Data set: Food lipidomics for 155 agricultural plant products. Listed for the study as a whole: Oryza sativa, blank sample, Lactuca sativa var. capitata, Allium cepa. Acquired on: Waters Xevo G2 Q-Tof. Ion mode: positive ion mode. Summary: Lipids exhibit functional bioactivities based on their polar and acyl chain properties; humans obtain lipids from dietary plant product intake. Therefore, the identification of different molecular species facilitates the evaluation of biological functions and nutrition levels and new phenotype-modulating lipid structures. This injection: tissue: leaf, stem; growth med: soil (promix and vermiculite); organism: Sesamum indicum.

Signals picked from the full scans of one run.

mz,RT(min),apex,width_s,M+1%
760.582,6.86,7.5e2,13,-
912.761,6.86,3.4e2,3,-
910.264,6.86,3.1e2,1,-
906.257,6.87,9.3e2,4,-
870.685,6.87,8.2e2,3,-
702.672,6.87,7.6e2,3,-
596.500,6.87,6.0e2,3,20
909.247,6.87,3.6e2,2,-
786.611,6.87,3.4e2,2,-
911.758,6.87,2.9e2,3,-
1039.779,6.87,8.8e2,3,-
681.622,6.87,5.8e2,5,-
759.561,6.87,4.7e2,4,-
696.651,6.87,3.9e2,3,-
427.810,6.87,3.6e2,3,-
901.038,6.87,3.3e2,1,-
778.518,6.87,2.8e2,2,-
749.627,6.88,1.2e3,6,-
907.259,6.88,1.0e3,2,-
886.721,6.88,7.0e2,2,-
782.575,6.88,6.3e2,2,-
899.724,6.88,6.0e2,13,-
785.591,6.88,4.7e2,2,-
554.445,6.88,4.2e2,5,-
199.169,6.88,2.8e2,2,-
279.161,6.88,4.5e2,10,-
786.594,6.88,4.3e2,2,-
1447.968,6.88,3.8e2,5,-
425.377,6.88,3.3e2,3,-
781.556,6.88,3.1e2,7,-
1076.861,6.88,2.8e2,2,-
885.706,6.89,5.8e2,2,-
909.269,6.89,4.1e2,4,-
910.249,6.89,2.9e2,2,-
1036.847,6.90,5.2e2,2,-
783.566,6.90,4.0e2,2,-
923.685,6.90,8.1e2,2,-
551.425,6.90,6.7e2,2,-
688.483,6.90,4.8e2,2,-
566.437,6.90,4.2e2,2,-
338.338,6.90,3.7e2,2,-
785.580,6.90,3.2e2,10,-
690.512,6.90,5.3e2,8,-
188.961,6.90,4.7e2,4,-
923.704,6.90,3.9e2,4,-
972.530,6.90,3.1e2,3,-
199.161,6.90,3.0e2,2,-
170.128,6.91,9.8e2,6,-
552.428,6.91,6.9e2,2,-
757.549,6.91,3.9e2,1,-
894.557,6.91,3.4e2,2,-
171.143,6.91,2.9e2,2,-
871.691,6.91,8.9e2,2,-
922.687,6.91,6.3e2,4,-
784.557,6.91,5.9e2,3,76
740.715,6.91,5.0e2,1,-
885.566,6.91,3.7e2,2,57
429.380,6.91,2.9e2,2,-
857.516,6.92,6.5e2,5,-
782.581,6.92,5.6e2,2,-
582.457,6.92,5.5e2,1,-
872.724,6.92,5.3e2,3,-
111.089,6.92,4.1e2,5,-
895.548,6.92,3.9e2,2,-
901.534,6.92,6.5e2,5,119
190.958,6.92,6.0e2,2,-
549.514,6.92,5.8e2,3,-
139.122,6.93,5.1e2,5,-
338.345,6.93,3.7e2,7,-
1440.969,6.94,8.2e2,4,-
591.567,6.94,7.0e2,7,-
1443.012,6.94,3.2e2,2,-
1425.968,6.94,3.1e2,3,-
1441.006,6.94,6.8e2,4,-
874.589,6.94,6.6e2,3,-
784.576,6.94,6.5e2,2,-
1440.940,6.94,5.5e2,2,-
924.757,6.94,3.8e2,1,-
383.368,6.94,3.3e2,2,-
581.583,6.95,1.1e3,3,-
147.929,6.95,9.3e2,4,-
409.386,6.95,8.8e2,2,18
690.503,6.95,8.2e2,2,-
582.584,6.95,7.9e2,6,-
188.952,6.95,6.4e2,2,-
786.603,6.95,5.7e2,4,-
552.438,6.95,4.9e2,7,-
782.548,6.95,4.2e2,2,-
887.573,6.95,4.1e2,5,-
1465.001,6.95,4.1e2,6,115
760.566,6.95,4.1e2,2,-
780.537,6.95,3.7e2,4,-
900.733,6.95,3.3e2,2,-
155.119,6.95,2.7e2,5,-
170.131,6.95,8.8e2,4,-
872.698,6.95,7.7e2,2,-
880.693,6.95,3.0e2,5,-
886.726,6.95,1.4e3,2,-
190.955,6.95,7.2e2,2,-
750.632,6.95,4.3e2,1,-
